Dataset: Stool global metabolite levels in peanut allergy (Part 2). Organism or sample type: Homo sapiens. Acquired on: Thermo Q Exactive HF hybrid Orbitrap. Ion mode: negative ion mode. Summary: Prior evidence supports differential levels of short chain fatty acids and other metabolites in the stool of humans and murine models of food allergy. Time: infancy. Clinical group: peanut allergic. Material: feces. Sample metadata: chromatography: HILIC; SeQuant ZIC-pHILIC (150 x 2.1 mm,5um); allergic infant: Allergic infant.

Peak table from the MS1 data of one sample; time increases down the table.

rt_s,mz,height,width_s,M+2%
334,139.0506,9.7e4,18,-
334,371.0982,6.5e4,19,-
334,135.9890,6.4e4,15,-
334,471.1651,5.8e4,21,-
334,287.1137,5.0e4,15,-
334,95.9791,4.1e4,10,-
335,195.0519,2.0e5,31,-
335,131.0706,1.4e5,28,-
335,311.0709,1.3e5,25,-
335,323.1247,1.2e5,24,-
335,115.0756,1.1e5,21,-
335,123.9013,9.6e4,18,-
335,189.0953,7.6e4,8,-
335,135.0444,7.5e4,28,-
335,251.0558,6.9e4,25,-
335,121.9990,6.7e4,26,-
335,171.1019,6.5e4,44,-
335,317.0871,6.2e4,28,-
335,289.0929,6.0e4,42,-
335,116.0708,6.0e4,8,-
335,174.9853,5.8e4,24,-
335,141.0187,5.4e4,5,-
335,120.9958,5.4e4,15,-
335,165.9781,4.9e4,4,-
335,139.0032,4.9e4,16,-
335,90.9702,4.5e4,24,-
335,199.0763,4.4e4,38,-
335,75.0076,4.4e4,15,-
335,394.0924,4.4e4,8,-
335,323.0768,4.2e4,29,-
335,122.9669,4.1e4,11,-
336,173.0813,1.6e5,32,-
336,157.1228,1.5e5,72,-
336,334.1012,1.2e5,29,-
336,167.0206,1.1e5,19,-
336,227.0671,1.1e5,19,-
336,161.0813,8.9e4,22,-
336,229.1190,8.5e4,39,-
336,197.0452,6.4e4,18,-
336,201.0761,6.1e4,12,-
336,175.0606,6.0e4,24,-
336,98.0237,5.6e4,25,-
336,128.0346,5.1e4,8,-
336,225.0877,5.1e4,31,-
336,124.0396,4.9e4,19,-
336,90.0266,4.7e4,11,-
338,143.1071,1.6e5,77,-
338,226.0482,7.4e4,19,-
338,284.0599,7.3e4,25,-
338,143.0343,5.0e4,8,-
338,182.0276,4.7e4,19,-
338,183.0293,4.6e4,21,-
338,109.0285,4.5e4,17,-
339,125.0236,1.9e5,14,-
339,255.0886,1.3e5,29,-
339,189.0957,9.0e4,30,-
339,123.9012,7.5e4,5,-
339,129.0550,6.2e4,7,-
339,131.0343,4.7e4,12,-
339,105.9350,4.2e4,17,-
339,219.0806,4.1e4,22,-
340,204.0144,1.2e5,8,-
340,130.0866,9.8e4,15,-
340,225.0764,4.8e4,30,-
340,97.0286,4.6e4,17,-
341,135.0115,1.0e5,14,-
341,168.0132,1.0e5,21,-
341,379.1399,8.2e4,28,-
341,379.1035,4.3e4,30,-
343,478.1025,2.6e5,19,-
343,341.0738,1.5e5,19,-
343,96.9688,8.9e4,30,-
343,126.9963,8.1e4,11,-
343,179.0343,6.0e4,24,-
343,309.0615,4.5e4,38,-
343,148.0693,4.4e4,11,-
344,181.0534,1.1e5,18,-
344,117.0185,7.4e4,23,-
344,214.0717,7.2e4,26,-
344,113.0235,6.6e4,19,-
344,516.1509,5.9e4,15,-
344,182.0929,5.1e4,20,-
344,162.0227,5.0e4,15,-
346,93.0335,2.7e5,56,-
346,110.9974,1.8e5,15,-
346,125.0238,9.9e4,10,-
346,135.0444,5.7e4,17,-
346,123.9014,5.6e4,24,-
346,141.0187,4.8e4,22,-
347,111.0398,2.2e5,8,-
347,239.0485,2.2e5,28,-
347,247.0821,7.3e4,44,-
347,116.0709,6.5e4,18,-
347,236.0561,6.5e4,22,-
347,252.0511,5.8e4,15,-
347,251.0881,4.3e4,25,-
349,158.0454,2.1e5,23,-
349,115.0391,1.8e5,17,-
349,151.0120,1.2e5,15,-
349,114.9355,7.8e4,26,-
349,201.0765,4.8e4,38,-
349,98.0238,4.7e4,12,-
351,222.0768,3.0e5,30,-
351,141.0550,9.5e4,11,-
351,149.0814,7.6e4,15,-
351,129.0551,6.7e4,10,-
351,103.0206,5.1e4,12,-
351,103.0583,4.3e4,21,-
353,153.0188,2.5e5,18,-
353,374.0727,2.1e5,33,-
353,111.0403,2.0e5,7,-
353,208.0753,1.5e5,33,-
353,161.0815,8.4e4,20,-
353,112.0163,4.7e4,11,-
353,159.0659,4.4e4,20,-
354,225.0513,9.7e4,25,-
354,101.0598,9.5e4,18,-
354,115.0756,8.8e4,24,-
354,226.0717,7.2e4,30,-
354,318.1669,6.3e4,45,-
354,132.0659,5.4e4,7,-
355,187.1083,2.5e5,40,-
355,254.0703,1.6e5,22,-
355,359.1135,1.2e5,30,-
355,113.0234,7.9e4,15,-
355,143.0344,6.9e4,23,-
355,391.0342,6.4e4,23,-
355,216.0508,6.1e4,24,-
355,262.1295,5.7e4,28,-
355,293.1240,4.6e4,24,-
357,121.0288,1.0e5,8,-
357,133.0574,6.4e4,24,-
357,228.0370,5.6e4,13,-
357,208.5769,4.5e4,18,-
358,111.0398,1.1e5,8,-
358,104.0423,7.1e4,16,-
358,125.0349,5.6e4,18,-
358,187.0238,4.3e4,12,-
359,183.0658,2.3e5,17,-
359,115.0393,9.6e4,9,-
359,96.9687,8.0e4,16,-
359,165.0792,5.2e4,18,-
359,116.0707,5.1e4,14,-
359,197.0451,5.1e4,32,-
360,156.0661,1.7e5,17,-
360,243.0508,1.4e5,34,-
360,132.0659,8.1e4,14,-
360,111.0082,8.1e4,18,-
360,114.9355,7.1e4,9,-
360,165.0027,5.6e4,10,-
360,188.0347,4.9e4,9,-
360,103.9981,4.1e4,35,-
362,158.0817,3.0e5,27,-
362,87.0076,2.9e5,20,-
362,217.1191,2.9e5,47,-
362,130.0867,8.9e4,21,-
362,151.9838,7.8e4,17,-
362,141.0550,7.4e4,9,-
362,157.0136,6.3e4,15,-
362,343.1032,5.9e4,34,-
362,266.0894,4.1e4,18,-
363,206.0489,1.4e5,23,-
363,332.0989,1.0e5,32,-
363,240.0564,9.5e4,31,-
363,211.0721,8.7e4,32,-
363,257.0778,6.4e4,21,-
363,198.0401,6.2e4,27,-
363,189.0762,4.9e4,33,-
363,530.1880,4.9e4,12,-
363,197.0676,4.4e4,17,-
363,384.1521,4.1e4,13,-
363,177.0226,4.1e4,12,-
365,113.0347,1.4e5,12,-
365,377.1240,1.4e5,33,-
365,134.0466,1.2e5,12,-
365,113.0235,1.1e5,13,-
365,223.0845,1.0e5,22,-
365,269.1393,9.6e4,40,-
365,347.1134,8.0e4,42,-
365,131.0342,7.8e4,16,-
365,122.0240,6.5e4,15,-
365,373.0775,5.4e4,32,-
365,263.0774,5.3e4,31,-
367,125.0348,9.1e4,19,-
367,151.9840,6.4e4,10,-
367,447.1771,6.2e4,41,-
367,134.0653,5.3e4,24,-
367,98.0238,4.6e4,28,-
367,104.0167,4.2e4,16,-
368,73.0395,2.3e5,5,-
368,105.0546,2.1e5,13,-
368,100.0394,1.2e5,24,-
368,83.0127,6.5e4,39,-
370,160.0067,2.5e5,21,-
370,184.0102,1.2e5,19,-
370,156.0659,1.1e5,17,-
370,115.0756,9.7e4,15,-
370,116.0709,6.7e4,17,-
370,143.0345,5.2e4,7,-
370,213.0399,4.7e4,15,-
